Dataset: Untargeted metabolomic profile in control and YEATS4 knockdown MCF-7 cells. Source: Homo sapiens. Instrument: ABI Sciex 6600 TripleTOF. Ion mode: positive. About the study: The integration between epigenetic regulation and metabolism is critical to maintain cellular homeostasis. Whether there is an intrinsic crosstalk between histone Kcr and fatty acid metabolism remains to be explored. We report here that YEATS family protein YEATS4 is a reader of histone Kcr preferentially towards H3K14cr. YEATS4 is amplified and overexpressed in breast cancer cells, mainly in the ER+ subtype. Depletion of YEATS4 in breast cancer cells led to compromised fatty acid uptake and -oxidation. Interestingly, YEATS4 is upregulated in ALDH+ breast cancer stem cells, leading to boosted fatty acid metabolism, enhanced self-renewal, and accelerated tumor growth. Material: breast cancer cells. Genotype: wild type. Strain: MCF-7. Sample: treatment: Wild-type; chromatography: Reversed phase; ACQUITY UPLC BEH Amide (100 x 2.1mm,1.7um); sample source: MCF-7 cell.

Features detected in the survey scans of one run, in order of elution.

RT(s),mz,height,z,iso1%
20,668.102,1.4e3,1,46
21,294.962,1.6e3,-,-
21,223.985,1.1e4,-,-
21,272.979,6.7e3,-,-
21,251.992,3.1e3,-,-
21,495.958,2.0e3,-,-
21,487.992,1.5e3,-,-
25,319.327,1.0e4,1,19
25,495.345,3.8e3,-,-
25,421.279,1.9e3,-,-
25,327.050,1.8e3,-,-
25,329.048,1.7e3,-,-
25,110.073,1.4e3,-,-
25,151.115,1.4e3,-,-
25,380.388,9.6e3,-,-
25,460.357,6.0e3,-,-
25,224.005,3.6e3,-,-
25,74.069,3.2e3,-,-
25,217.135,3.0e3,1,15
25,317.195,2.8e3,-,-
25,208.196,2.3e3,1,18
25,84.054,2.2e3,-,-
25,225.214,2.1e3,-,-
25,114.105,1.7e3,-,-
26,265.039,1.2e4,-,-
26,367.384,1.1e4,1,28
26,363.357,5.1e3,-,-
26,452.456,4.5e3,-,-
26,474.021,2.7e3,-,-
26,247.126,1.5e3,-,-
27,123.070,1.4e4,-,-
27,424.420,9.3e3,-,-
27,335.234,4.9e3,1,22
27,504.392,3.7e3,-,-
27,124.101,3.3e3,-,-
27,88.086,2.1e3,-,-
27,268.139,2.0e3,-,-
27,588.527,1.8e3,-,-
27,438.437,1.7e3,-,-
27,241.034,1.5e3,-,-
28,130.081,2.9e3,-,-
28,353.983,2.5e3,-,-
28,482.471,1.6e3,-,-
28,119.050,1.5e3,-,-
28,468.452,6.3e3,-,-
28,610.268,4.5e3,-,-
28,684.296,2.2e3,1,63
28,612.266,2.0e3,-,-
28,758.325,1.5e3,-,-
28,100.947,1.4e3,-,-
29,798.620,3.3e3,-,-
29,647.547,3.3e3,-,-
31,674.493,5.8e3,-,-
31,314.319,2.2e3,-,-
31,412.357,2.1e3,-,-
31,353.950,1.6e3,-,-
31,223.985,1.6e3,-,-
31,252.131,1.5e3,-,-
31,253.007,1.4e3,-,-
32,447.278,1.3e4,-,-
32,292.212,6.7e3,-,-
32,493.355,5.2e3,-,-
32,191.149,4.0e3,-,-
32,427.374,3.5e3,-,-
32,163.154,3.3e3,-,-
33,463.346,1.2e4,-,-
33,208.176,6.9e3,-,-
33,287.289,6.4e3,-,-
33,265.261,4.4e3,-,-
33,505.431,3.2e3,-,-
33,439.376,1.8e3,-,-
33,415.338,8.4e3,-,-
33,217.115,6.7e3,-,-
33,263.246,4.5e3,-,-
33,334.322,3.7e3,-,-
33,278.259,3.6e3,-,-
33,195.129,2.0e3,-,-
33,133.106,2.0e3,-,-
33,198.192,1.7e3,-,-
33,457.388,1.6e3,-,-
33,161.137,1.6e3,-,-
33,413.323,1.6e3,-,-
34,298.285,8.9e3,-,-
34,383.346,5.9e3,1,26
34,610.209,5.0e3,-,-
34,250.996,4.9e3,-,-
34,423.378,4.2e3,-,-
34,443.406,3.5e3,-,-
34,685.236,3.1e3,-,-
34,371.330,3.1e3,-,-
34,354.350,3.0e3,-,-
34,684.231,2.8e3,-,-
34,475.382,2.8e3,-,-
34,381.332,2.8e3,-,-
34,386.365,2.7e3,-,-
34,428.376,2.4e3,-,-
34,429.395,1.6e3,-,-
35,550.288,1.3e4,-,-
35,437.211,1.1e4,-,-
35,536.186,9.5e3,-,-
35,296.271,7.6e3,-,-
35,367.352,3.5e3,-,-
35,294.256,2.5e3,-,-
35,144.085,1.5e3,-,-
35,211.176,9.8e3,-,-
35,135.084,9.8e3,-,-
35,295.128,9.3e3,-,-
35,193.165,8.3e3,1,19
35,409.178,7.7e3,-,-
35,175.154,6.0e3,-,-
35,425.152,3.5e3,-,-
35,91.057,1.7e3,-,-
35,107.088,1.6e3,-,-
36,121.068,1.2e4,-,-
36,73.066,1.0e4,-,-
36,905.513,8.5e3,1,48
36,103.057,4.9e3,-,-
36,117.093,4.8e3,-,-
36,370.188,4.0e3,-,-
36,127.042,3.8e3,-,-
36,265.116,3.2e3,-,-
36,523.261,3.0e3,-,-
36,145.053,2.0e3,-,-
36,386.012,2.0e3,-,-
37,695.532,9.2e3,1,45
37,384.785,8.7e3,-,-
37,922.565,7.9e3,1,60
37,940.573,7.6e3,1,58
37,865.537,7.3e3,-,-
37,938.559,4.8e3,-,-
37,1002.616,3.0e3,1,59
37,897.605,3.0e3,-,-
37,902.588,2.2e3,1,46
37,440.296,1.7e3,-,-
37,608.269,1.4e3,-,-
37,238.188,9.4e3,-,-
37,122.099,7.1e3,-,-
37,862.595,5.5e3,1,59
37,500.395,5.3e3,-,-
37,847.586,4.1e3,-,-
37,324.301,3.5e3,-,-
37,827.554,3.3e3,1,54
37,124.090,3.2e3,-,-
37,83.012,2.9e3,-,-
37,858.568,2.7e3,-,-
37,384.112,2.3e3,-,-
37,617.492,2.2e3,-,-
37,901.580,1.9e3,-,-
37,293.237,1.7e3,-,-
37,916.575,1.7e3,1,60
37,413.319,1.6e3,-,-
37,919.585,1.6e3,-,-
37,483.269,1.4e3,-,-
38,570.479,1.4e4,-,-
38,878.593,1.0e4,1,53
38,649.547,8.8e3,1,51
38,442.355,6.3e3,-,-
38,367.333,6.2e3,-,-
38,841.537,6.1e3,1,51
38,894.582,5.5e3,1,48
38,859.525,5.3e3,-,-
38,353.319,5.0e3,-,-
38,956.627,3.5e3,-,-
38,877.580,3.2e3,-,-
38,309.253,3.0e3,-,-
38,647.530,1.6e3,-,-
39,831.530,1.2e4,1,47
39,556.465,1.1e4,-,-
39,812.576,1.0e4,1,43
39,815.516,9.3e3,1,59
39,817.533,7.7e3,1,49
39,801.539,6.0e3,1,61
39,327.302,4.6e3,-,-
39,866.552,3.8e3,-,-
39,351.301,3.6e3,-,-
39,837.581,3.5e3,-,-
39,825.541,3.4e3,1,75
39,829.572,2.2e3,-,-
39,808.551,2.2e3,-,-
39,475.299,2.1e3,-,-
39,809.551,2.1e3,-,-
39,835.563,1.9e3,-,-
39,349.289,1.4e3,-,-
39,785.545,1.3e4,1,55
39,775.524,1.3e4,1,47
39,614.507,1.2e4,-,-
39,777.539,7.7e3,1,50
39,227.172,7.2e3,-,-
39,797.563,6.1e3,1,54
39,251.195,5.9e3,-,-
39,767.517,4.8e3,-,-
39,299.270,4.1e3,-,-
39,184.067,3.7e3,-,-
39,773.563,3.2e3,-,-
39,783.531,2.8e3,-,-
39,155.111,2.8e3,-,-
39,166.055,2.2e3,-,-
39,751.519,1.6e3,-,-
40,747.547,1.0e4,-,-
40,283.236,6.2e3,-,-
